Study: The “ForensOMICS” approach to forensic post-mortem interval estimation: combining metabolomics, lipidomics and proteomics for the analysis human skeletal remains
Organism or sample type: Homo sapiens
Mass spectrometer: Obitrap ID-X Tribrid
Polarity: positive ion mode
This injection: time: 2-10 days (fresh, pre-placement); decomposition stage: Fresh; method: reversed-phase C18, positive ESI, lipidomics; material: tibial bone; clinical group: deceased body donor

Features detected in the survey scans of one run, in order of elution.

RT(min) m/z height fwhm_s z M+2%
3.65 1052.766 5.4e5 5 - -
3.65 698.555 5.4e5 8 - -
3.65 828.618 5.3e5 6 - -
3.65 1125.826 5.0e5 2 - -
3.65 876.660 4.7e5 7 1 -
3.65 689.525 4.7e5 8 - -
3.65 658.475 4.6e5 4 - -
3.65 1009.741 4.5e5 2 1 -
3.65 677.459 4.2e5 6 - -
3.65 716.553 4.1e5 8 - -
3.65 965.715 4.0e5 4 - -
3.65 858.601 4.0e5 5 - -
3.68 436.400 4.7e5 11 1 -
3.69 420.405 6.4e5 6 1 -
3.69 607.429 4.3e5 27 - -
3.73 391.285 1.7e6 5 1 -
3.73 669.549 1.5e6 10 - -
3.73 694.561 1.4e6 5 1 -
3.73 726.552 1.2e6 10 1 -
3.73 962.671 1.1e6 5 1 -
3.73 375.347 7.9e5 8 1 -
3.73 413.267 6.5e5 7 - -
3.73 728.601 6.1e5 2 - -
3.73 699.523 5.5e5 13 - -
3.73 395.363 5.1e5 5 1 -
3.73 713.575 4.5e5 3 - -
3.73 866.670 4.5e5 5 1 -
3.74 934.639 1.2e6 7 - -
3.77 631.493 4.2e5 9 1 -
3.78 774.563 2.2e6 8 1 -
3.78 796.545 1.9e6 6 1 -
3.78 443.335 1.7e6 6 - -
3.78 861.604 1.6e6 6 1 -
3.78 818.586 1.6e6 8 - -
3.78 666.530 1.5e6 21 1 -
3.78 817.578 1.5e6 9 - -
3.78 531.387 1.5e6 6 1 -
3.78 640.514 1.5e6 13 1 -
3.78 487.361 1.5e6 6 1 -
3.78 777.574 1.4e6 3 1 -
3.78 691.511 1.4e6 10 1 -
3.78 643.454 1.3e6 6 1 -
3.78 843.592 1.2e6 9 1 -
3.78 812.623 1.2e6 13 1 -
3.78 690.497 1.2e6 10 - -
3.78 854.633 1.2e6 9 1 -
3.78 575.413 1.1e6 6 1 -
3.78 789.547 1.1e6 6 1 -
3.78 840.571 1.0e6 5 - -
3.78 1001.725 1.0e6 11 1 -
3.78 859.588 1.0e6 9 1 -
3.78 833.573 1.0e6 8 - -
3.78 972.769 1.0e6 6 1 -
3.78 935.642 9.2e5 7 - -
3.78 473.345 9.2e5 6 - -
3.78 841.577 9.2e5 10 - -
3.78 997.696 8.8e5 3 1 -
3.78 878.640 8.7e5 12 - -
3.78 703.474 8.2e5 6 1 -
3.78 831.595 7.3e5 5 - -
3.78 700.571 7.2e5 8 1 -
3.78 828.617 7.1e5 13 1 -
3.78 964.710 6.7e5 14 - -
3.78 1080.796 6.7e5 8 - -
3.78 999.709 6.7e5 7 1 -
3.78 707.493 6.3e5 5 1 -
3.78 985.731 6.1e5 8 1 -
3.78 561.397 5.9e5 7 - -
3.78 665.496 5.9e5 8 - -
3.78 822.565 5.6e5 7 - -
3.78 996.768 5.5e5 20 1 -
3.78 830.632 5.5e5 13 - -
3.78 991.706 5.4e5 8 - -
3.78 663.480 5.3e5 9 1 -
3.78 826.601 5.2e5 9 1 -
3.78 887.617 5.1e5 9 - -
3.78 638.499 5.1e5 8 - -
3.78 787.532 4.9e5 8 - -
3.78 801.547 4.9e5 8 - -
3.78 983.714 4.8e5 10 1 -
3.78 805.577 4.7e5 10 1 -
3.78 821.602 4.7e5 5 - -
3.78 826.639 4.6e5 21 - -
3.78 822.608 4.5e5 11 - -
3.78 864.620 4.5e5 15 - -
3.78 873.604 4.4e5 9 1 -
3.78 685.543 4.4e5 9 - -
3.78 852.618 4.4e5 14 1 -
3.78 989.685 4.3e5 11 - -
3.78 847.589 4.3e5 8 - -
3.78 971.677 4.2e5 9 - -
3.78 1015.702 4.2e5 11 - -
3.78 740.566 4.1e5 8 - -
3.78 746.526 4.1e5 8 - -
3.78 945.655 4.1e5 15 - -
3.78 824.624 4.0e5 11 - -
3.78 957.699 4.0e5 8 - -
3.78 796.592 4.0e5 8 1 -
3.78 1018.724 3.9e5 9 - -
3.79 705.527 9.5e5 9 1 -
3.79 619.439 8.5e5 6 - -
3.79 801.584 4.2e5 12 - -
3.79 605.424 4.2e5 12 - -
3.80 416.374 9.3e5 6 - -
3.80 784.592 7.4e5 12 1 -
3.80 573.412 6.7e5 6 1 -
3.80 782.576 4.5e5 12 1 -
3.80 729.491 4.0e5 6 - -
3.82 819.594 1.8e6 9 1 -
3.82 647.485 1.8e6 11 1 -
3.82 440.327 1.2e6 5 1 27
3.82 393.298 1.1e6 5 1 -
3.82 845.610 1.1e6 12 - -
3.82 399.309 9.2e5 6 1 -
3.82 733.546 9.1e5 6 1 -
3.82 816.569 8.6e5 9 - -
3.82 429.319 8.2e5 6 - -
3.82 517.371 8.1e5 6 - -
3.82 975.710 7.4e5 12 - -
3.82 418.345 6.9e5 6 1 36
3.82 669.470 6.8e5 11 1 -
3.82 674.504 6.6e5 14 - -
3.82 687.480 5.8e5 11 - -
3.82 397.329 5.7e5 6 - -
3.82 839.563 4.8e5 7 - -
3.82 979.734 4.7e5 7 - -
3.82 745.522 4.7e5 8 - -
3.82 831.557 4.5e5 8 1 -
3.82 413.288 4.4e5 5 - -
3.82 834.575 4.2e5 10 - -
3.82 973.693 4.1e5 9 - -
3.83 776.576 1.4e6 14 - -
3.83 836.589 5.9e5 9 - -
3.83 457.314 4.2e5 7 - -
3.85 551.392 2.1e6 6 1 -
3.85 673.500 1.4e6 15 - -
3.85 815.563 1.2e6 8 - -
3.85 798.562 9.3e5 9 - -
3.85 811.611 6.5e5 13 - -
3.85 999.788 4.8e5 10 - -
3.85 1017.719 4.6e5 9 - -
3.85 970.752 4.3e5 13 1 -
3.85 577.444 4.0e5 12 - -
3.86 1003.740 2.1e6 9 1 23
3.86 794.531 9.3e5 7 - -
3.86 368.340 6.0e5 8 - -
3.86 649.501 5.2e5 12 1 -
3.86 800.577 4.7e5 11 - -
3.86 546.436 4.6e5 9 1 -
3.88 998.784 7.4e5 11 - -
3.88 664.515 4.1e5 13 - -
3.89 367.337 2.0e6 8 - -
3.89 427.282 1.7e6 3 1 -
3.89 455.371 1.6e6 2 - -
3.89 433.389 7.4e5 9 1 -
3.89 795.537 6.2e5 7 - -
3.89 423.324 5.1e5 4 - -
3.89 444.337 4.7e5 9 - -
3.90 642.530 1.0e6 8 1 26
3.90 450.416 6.5e5 8 - -
3.90 772.548 2.0e6 7 1 -
3.90 823.656 1.7e6 5 1 -
3.90 810.608 1.3e6 12 - -
3.90 814.638 1.0e6 12 1 -
3.90 808.593 5.7e5 13 1 -
3.90 952.743 4.7e5 7 - -
3.90 410.277 4.5e5 4 - -
3.90 726.587 4.3e5 5 - -
3.93 684.562 2.4e6 6 1 -
3.93 840.654 1.3e6 14 1 -
3.93 405.301 1.2e6 12 1 -
3.93 670.561 1.2e6 8 1 21
3.93 838.639 1.2e6 18 1 -
3.93 656.509 8.3e5 12 1 -
3.93 836.624 7.7e5 15 1 -
3.93 868.686 6.0e5 8 1 -
3.93 846.614 6.0e5 12 - -
3.93 661.465 5.4e5 14 - -
3.93 675.516 5.2e5 18 1 -
3.93 842.668 5.2e5 8 1 -
3.93 866.670 5.1e5 12 1 -
3.93 692.546 4.8e5 11 - -
3.93 884.680 4.0e5 6 1 -
3.94 401.342 8.1e5 5 1 -
3.94 408.280 4.5e5 6 - -
3.94 880.650 4.3e5 21 - -
3.96 696.577 2.4e6 8 1 -
3.96 882.665 5.0e5 22 - -
3.96 518.376 4.2e5 6 - -
4.00 369.429 1.5e6 6 - -
4.00 489.313 7.7e5 5 - -
4.00 980.773 4.8e5 11 - -
4.00 716.554 4.1e5 8 - -
4.03 450.358 2.3e6 9 1 -
4.03 534.371 2.1e6 4 1 -
4.03 508.457 1.6e6 6 1 -
4.03 684.540 1.4e6 8 1 -
4.03 659.514 9.2e5 10 - -
4.03 466.411 8.3e5 5 - -
4.03 513.417 7.5e5 6 1 -
4.03 408.369 7.3e5 4 - -
4.03 378.359 7.1e5 14 - -
4.03 698.591 6.7e5 9 1 -
4.03 645.497 6.5e5 5 1 -
4.03 756.534 5.5e5 3 - -
4.03 689.524 5.0e5 5 1 -
4.03 607.095 4.9e5 10 3 -
4.03 554.462 4.4e5 4 - -
4.03 814.576 4.4e5 5 - -
4.04 710.556 1.7e6 12 1 -
4.04 836.087 8.8e5 5 - -
4.04 422.385 8.4e5 5 1 -
4.04 1036.770 7.7e5 6 - -
4.04 857.599 7.5e5 5 2 -
4.04 703.540 7.4e5 5 1 -
4.04 880.113 6.9e5 5 - -
4.04 1124.823 6.9e5 3 1 -
4.04 1080.797 6.6e5 5 1 -
4.04 1168.848 6.4e5 5 1 -
4.04 904.691 6.2e5 6 1 -
4.04 548.393 6.1e5 6 - -
4.04 626.535 6.0e5 8 1 -
4.04 510.437 5.9e5 4 1 -
4.04 876.660 5.3e5 6 1 -
4.04 1008.738 5.3e5 5 - -
4.04 994.753 5.2e5 16 - -
4.04 592.754 4.7e5 8 - -
4.04 1096.792 4.7e5 6 1 -
4.04 864.655 4.5e5 11 - -
4.04 536.488 4.5e5 4 - -
4.04 894.665 4.4e5 5 - -
4.04 621.770 4.3e5 13 - -
4.04 978.759 4.3e5 12 1 -
4.04 534.053 4.2e5 13 - -
4.04 800.562 4.1e5 3 - -
4.04 388.255 3.9e5 9 - -
4.06 682.526 6.4e5 20 1 -
4.13 596.510 1.6e6 6 1 -
4.16 396.348 4.6e5 6 - -
4.17 647.512 5.7e5 6 - -
4.20 566.499 8.4e5 9 1 -
4.23 774.563 6.5e5 13 - -
4.29 552.483 9.7e5 7 1 -
4.29 673.528 5.6e5 7 1 -
4.34 854.648 1.4e6 3 1 -
4.34 457.272 1.3e6 19 - -
4.34 640.514 9.3e5 11 - -
4.34 624.541 6.8e5 7 1 -
4.34 875.578 4.2e5 6 1 21
4.44 642.530 1.3e6 12 1 13
4.44 508.457 9.1e5 7 1 -
4.44 802.594 4.8e5 11 1 -
4.46 443.304 6.6e5 26 - -
4.47 458.276 4.6e5 15 - -
4.54 673.500 1.8e6 9 1 -
4.54 647.485 5.1e5 12 1 -
4.55 675.676 6.2e5 5 - -
4.55 800.578 4.3e5 11 1 -
4.63 770.048 2.4e6 8 - -
4.63 615.957 2.2e6 2 1 -
4.63 813.573 1.8e6 2 - -
4.63 593.944 1.7e6 9 1 -
4.63 645.967 1.6e6 9 - -
4.63 756.032 1.4e6 2 1 -
4.63 834.614 1.3e6 2 - -
4.63 527.435 1.3e6 3 - -
4.63 623.954 1.2e6 22 2 -
4.63 666.530 1.1e6 27 1 -
4.63 770.549 1.1e6 2 - -
4.63 571.461 1.1e6 11 - -
4.63 777.544 1.1e6 9 - -
4.63 836.087 1.0e6 9 2 -
4.63 792.562 1.0e6 6 - -
4.63 540.447 9.1e5 3 1 -
4.63 703.540 8.9e5 12 1 -
4.63 858.100 8.9e5 2 - -
4.63 800.059 8.8e5 6 - -
4.63 540.411 8.7e5 3 - -
4.63 422.385 8.6e5 2 - -
4.63 452.395 8.6e5 3 - -
4.63 464.431 8.5e5 5 1 -
4.63 584.473 8.4e5 3 1 -
4.63 601.471 8.2e5 2 - -
4.63 579.928 8.2e5 30 - -
4.63 492.405 8.1e5 3 1 -
4.63 466.410 8.1e5 2 1 -
4.63 505.390 7.7e5 11 2 -
4.63 716.515 7.6e5 2 1 -
4.63 1080.797 7.6e5 2 - -
4.63 880.113 7.5e5 2 - -
4.63 510.437 7.1e5 2 - -
4.63 605.477 7.0e5 11 1 -
4.63 628.499 7.0e5 6 1 -
4.63 378.359 6.9e5 3 1 -
4.63 843.584 6.9e5 2 2 -
4.63 557.915 6.9e5 9 - -
4.63 1168.849 6.5e5 6 1 -
4.63 832.635 6.5e5 3 - -
4.63 527.905 6.4e5 10 - -
4.63 1124.823 6.4e5 2 - -
4.63 563.068 6.1e5 5 - -
4.63 920.686 5.9e5 2 1 -
4.63 712.508 5.8e5 11 - -
4.63 513.387 5.4e5 13 - -
4.63 727.025 5.1e5 3 - -
4.63 592.419 5.1e5 12 - -
4.63 492.463 4.9e5 2 - -
4.63 815.077 4.9e5 3 - -
4.63 403.379 4.6e5 10 - -
4.63 924.139 4.4e5 2 - -
4.63 627.459 4.3e5 8 - -
4.63 864.623 4.3e5 3 - -
4.63 432.281 4.2e5 2 - -
4.63 539.050 4.1e5 3 - -
4.63 607.095 4.1e5 23 - -
4.63 805.573 4.0e5 4 - -
4.64 1153.719 6.5e5 6 1 25
4.69 661.528 4.7e5 9 1 -
4.71 478.390 1.9e6 10 1 -
4.73 696.577 2.0e6 16 1 -
4.73 694.562 1.3e6 7 1 -
4.73 756.634 9.8e5 4 1 -
4.73 678.566 9.0e5 5 - -
4.73 624.520 9.0e5 8 1 -
4.73 730.617 4.9e5 4 1 -
4.74 840.653 1.6e6 12 1 -
4.74 719.570 1.4e6 9 1 -
4.74 652.551 1.2e6 4 1 -
4.74 874.784 1.1e6 2 - -
4.74 708.511 1.1e6 2 1 -
4.74 663.457 1.1e6 4 1 -
4.74 680.480 1.0e6 2 - -
4.74 902.815 9.5e5 2 - -
4.74 513.843 9.1e5 4 - -
4.74 900.800 8.5e5 2 - -
4.74 671.486 8.2e5 8 - -
4.74 676.551 5.0e5 5 1 -
4.75 629.474 1.2e6 7 1 -
4.75 589.483 8.9e5 7 1 -
4.75 702.588 6.1e5 5 - -
4.76 794.613 1.3e6 10 - -
4.76 579.462 5.1e5 5 1 -
4.78 828.658 4.0e5 13 - -
4.79 810.608 1.4e6 10 1 -
4.79 968.737 5.6e5 11 - -
4.80 728.603 1.1e6 9 1 -
4.80 896.680 4.1e5 12 1 -
4.81 996.767 5.5e5 12 1 -
4.81 766.583 5.1e5 11 1 -
4.81 853.657 4.9e5 13 - -
4.81 966.721 4.2e5 7 1 -
4.82 817.579 2.2e6 5 1 -
4.82 455.314 1.9e6 2 1 20
4.82 605.477 1.9e6 7 1 11
4.82 627.460 1.7e6 3 1 -
4.82 733.558 1.7e6 5 1 -
4.82 873.617 1.3e6 3 1 30
4.82 443.335 1.3e6 2 1 -
4.82 813.627 1.3e6 9 1 -
4.82 487.361 1.1e6 3 1 -
4.82 799.565 1.1e6 5 - -
4.82 531.387 1.1e6 2 1 -
4.82 768.598 1.0e6 10 1 -
4.82 383.332 1.0e6 5 1 -
4.82 593.418 9.8e5 5 1 -
4.82 815.564 9.3e5 4 1 -
4.82 653.475 8.9e5 3 1 -
4.82 473.345 8.0e5 3 - -
4.82 399.309 8.0e5 3 - -
4.82 826.639 7.8e5 11 1 -
4.82 994.754 7.8e5 10 1 -
4.82 672.489 7.6e5 12 - -
4.82 575.411 7.3e5 3 1 -
4.82 675.517 6.9e5 7 1 -
4.82 773.553 6.8e5 7 - -
4.82 425.362 6.8e5 2 - -
4.82 831.595 6.6e5 6 1 -
4.82 619.439 6.5e5 6 1 -
4.82 802.595 6.3e5 14 1 -
4.82 457.272 6.2e5 3 - -
4.82 429.319 6.1e5 3 - -
4.82 517.372 5.9e5 3 - -
4.82 878.639 5.6e5 7 - -
4.82 959.717 5.5e5 9 - -
4.82 999.710 5.2e5 7 1 -
4.82 985.731 5.2e5 6 1 -
4.82 621.471 5.2e5 3 - -
4.82 856.649 5.1e5 10 - -
4.82 901.628 4.9e5 11 - -
4.82 903.654 4.9e5 5 - -
4.82 855.594 4.8e5 5 - -
4.82 561.398 4.8e5 3 - -
4.82 973.695 4.7e5 9 - -
4.82 1008.736 4.6e5 13 - -
4.82 707.492 4.5e5 4 - -
4.82 717.555 4.5e5 5 1 -
4.82 970.752 4.2e5 11 1 -
4.82 877.638 4.1e5 6 - -
4.83 631.491 1.8e6 7 1 12
4.83 433.332 1.7e6 15 1 -
